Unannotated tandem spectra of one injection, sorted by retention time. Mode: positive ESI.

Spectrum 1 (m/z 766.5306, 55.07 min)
strong (>30%): 625.599 707.621 723.605
medium (5-30%): 184.084 668.597 722.986
weak (<5%): 164.059 747.688

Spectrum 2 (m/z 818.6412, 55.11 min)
strong (>30%): 184.096 759.808
medium (5-30%): 266.981 283.348 493.366 506.564 537.365 552.468 677.573 720.866 800.666 818.634
weak (<5%): 504.450 617.206 776.831

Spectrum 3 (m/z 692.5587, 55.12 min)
strong (>30%): 184.093

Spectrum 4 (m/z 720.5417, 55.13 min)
strong (>30%): 184.000 579.543
medium (5-30%): 184.995 577.591 578.681
weak (<5%): 186.052

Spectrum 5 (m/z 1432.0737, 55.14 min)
strong (>30%): 604.050 743.973 744.719 756.298 804.265 1091.727 1199.013 1230.459
medium (5-30%): 531.495 542.736 907.886 930.323

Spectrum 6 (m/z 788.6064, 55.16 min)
strong (>30%): 184.044
medium (5-30%): 185.046 186.055

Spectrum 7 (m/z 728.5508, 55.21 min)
strong (>30%): 363.289 364.292 365.295
medium (5-30%): 95.086 184.073 337.274 338.276 339.279 366.268 523.510 587.540 669.485 728.553
weak (<5%): 97.101 109.101 146.982 266.285 267.284 315.197 599.869

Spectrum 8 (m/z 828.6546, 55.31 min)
strong (>30%): 184.051 464.554 489.337 546.361 603.491 643.666 687.693 730.643 769.608
medium (5-30%): 238.014 349.005 484.387 490.213 516.830 523.623 542.524 587.792 615.375 629.626 634.935 645.395 672.372 705.719 712.579 741.548 772.561 792.805 795.152 796.504
weak (<5%): 347.832 376.044 378.667 505.198 512.831 666.809 819.030

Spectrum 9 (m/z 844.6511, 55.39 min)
strong (>30%): 184.100 504.681 785.687
medium (5-30%): 456.455 477.752 484.517 491.545 492.747 520.771 581.380 594.335 637.696 659.727 672.706 677.392 684.843 703.659 739.544 757.394 784.773 826.708
weak (<5%): 311.151

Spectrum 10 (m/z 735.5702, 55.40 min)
strong (>30%): 183.987
medium (5-30%): 184.959
weak (<5%): 186.141

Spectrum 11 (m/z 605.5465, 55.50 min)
strong (>30%): 95.086 97.101 109.101 121.101 605.545
medium (5-30%): 93.070 96.089 107.085 110.104 111.117 122.104 123.117 124.120 135.117 136.120 137.132 149.132 151.148 163.148 247.242 265.252 266.256 267.269
weak (<5%): 97.065 98.104 111.080 125.133 133.101 138.136 150.136 153.127 165.163 177.163 248.245 263.237 264.240

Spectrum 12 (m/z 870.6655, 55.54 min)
strong (>30%): 184.138 307.225 309.295
medium (5-30%): 441.254 464.405 477.362 504.553 584.197 586.769 603.798 662.509 687.670 718.604 737.946 790.126 809.443 810.632 811.918 834.871 841.402 845.382 852.742
weak (<5%): 263.979 289.363 297.329 309.941 413.832 506.608 510.293 636.117 716.646

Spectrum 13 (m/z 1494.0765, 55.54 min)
strong (>30%): 732.647 733.670 734.704 760.652 761.663
medium (5-30%): 706.754 707.687 718.595 746.751 747.807 748.840 759.140 759.802 762.659 774.770 775.636 776.745 786.725 787.693 788.712 943.821 1434.334
weak (<5%): 627.651 708.823 749.852 800.794 916.819 944.798 945.769 1435.159

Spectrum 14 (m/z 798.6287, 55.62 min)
strong (>30%): 184.009 739.621
medium (5-30%): 185.078 186.131 264.273 614.721 615.586 618.555 643.667 657.865 675.481 755.530 798.626
weak (<5%): 762.441 776.447 781.526 790.046

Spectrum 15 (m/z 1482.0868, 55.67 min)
strong (>30%): 184.073
medium (5-30%): 126.056 185.076 186.077 264.268 265.271 363.173 760.201 1297.045 1298.516
weak (<5%): 125.000 130.863 143.050 162.017 172.142 179.934 243.843 255.840 277.295 296.242 298.148 576.495 596.410 630.701 702.909 794.008 815.685 911.649 1015.434 1080.831 1187.766 1296.451 1420.146

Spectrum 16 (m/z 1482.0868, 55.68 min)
strong (>30%): 631.718 955.889 1116.745 1117.899 1321.044
medium (5-30%): 339.018 365.192 366.202 612.592 613.920 630.739 647.882 721.482 735.715 736.755 739.614 792.474 793.677 808.654 920.237 954.006 954.811 996.833 1118.827 1156.748 1174.730 1250.424 1280.060 1428.698 1464.163 1474.653
weak (<5%): 649.785 738.396 1158.943 1358.014

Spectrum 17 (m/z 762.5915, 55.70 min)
strong (>30%): 184.068
medium (5-30%): 185.077 186.057

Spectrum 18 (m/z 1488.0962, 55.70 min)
strong (>30%): 603.667 718.655 744.594 770.685
medium (5-30%): 719.747 732.792 769.708 784.780 953.833
weak (<5%): 604.625 720.696 745.273 756.723 768.709 803.828 901.755 1429.444

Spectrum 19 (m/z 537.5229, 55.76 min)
strong (>30%): 282.279
medium (5-30%): 281.295 299.305
weak (<5%): 95.086

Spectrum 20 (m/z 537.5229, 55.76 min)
strong (>30%): 225.239 281.199 297.287
medium (5-30%): 141.129 155.166 193.220 239.147 257.247 263.256 281.923 450.248
weak (<5%): 125.025

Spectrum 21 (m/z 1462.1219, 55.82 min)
strong (>30%): 718.625 744.658
medium (5-30%): 732.704 758.669 901.712 927.744
weak (<5%): 1403.297

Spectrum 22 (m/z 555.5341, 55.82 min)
strong (>30%): 537.621
medium (5-30%): 313.339 478.485 499.315 534.037 538.375
weak (<5%): 510.229

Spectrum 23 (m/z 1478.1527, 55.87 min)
strong (>30%): 718.632 760.639
medium (5-30%): 719.631 732.611 733.676 734.586 744.638 745.637 758.642 759.646 774.700 901.722 943.773 1419.227
weak (<5%): 720.571

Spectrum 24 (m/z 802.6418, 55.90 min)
strong (>30%): 184.102
medium (5-30%): 184.957 502.880 743.767 744.505 785.002
weak (<5%): 563.201 759.548

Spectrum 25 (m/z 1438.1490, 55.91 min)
strong (>30%): 718.656 719.622 720.600
medium (5-30%): 732.636 733.599 734.600 901.671 902.728
weak (<5%): 903.787 1378.139

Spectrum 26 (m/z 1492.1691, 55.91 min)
strong (>30%): 718.620 745.686 746.671 774.606
medium (5-30%): 720.710 721.690 732.635 744.673 747.689 748.662 758.748 759.720 760.757 770.774 771.756 772.680 788.671 957.771 1433.230
weak (<5%): 719.752 761.754 762.732 901.775 928.823 929.894 1432.245

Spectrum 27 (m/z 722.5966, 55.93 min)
strong (>30%): 184.073
medium (5-30%): 185.077 186.077

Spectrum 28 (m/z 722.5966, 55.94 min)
strong (>30%): 184.037
medium (5-30%): 185.038 186.049

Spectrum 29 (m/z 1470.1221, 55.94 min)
strong (>30%): 184.073
medium (5-30%): 185.076 186.078 1269.591 1298.294
weak (<5%): 133.164 156.185 159.881 252.940 303.022 420.435 442.391 486.869 674.912 734.422 749.730 872.965 953.838 968.471 1062.545 1104.389 1106.447 1151.038 1168.650

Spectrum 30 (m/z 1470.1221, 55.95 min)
strong (>30%): 720.648 721.786 748.774 749.712
medium (5-30%): 719.559 722.954 723.745 725.311 735.633 745.672 748.112 750.687 762.688 764.026 764.772 874.496 932.648 933.891 1103.888 1110.257 1111.063 1112.010 1216.068 1410.207
weak (<5%): 367.839 388.328 541.211 707.772 708.771 732.801 733.530 737.753 751.747 752.677 1333.889 1411.803

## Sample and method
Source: Homo sapiens
Instrument: LTQ Orbitrap Velos
Strain: Calu-3
Method: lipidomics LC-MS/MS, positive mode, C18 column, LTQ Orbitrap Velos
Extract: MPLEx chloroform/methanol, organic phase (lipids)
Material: cultured lung cells, lipid extract
Treatment: pandemic H1N1 influenza virus (Cal04)
Time: 36 h
Study: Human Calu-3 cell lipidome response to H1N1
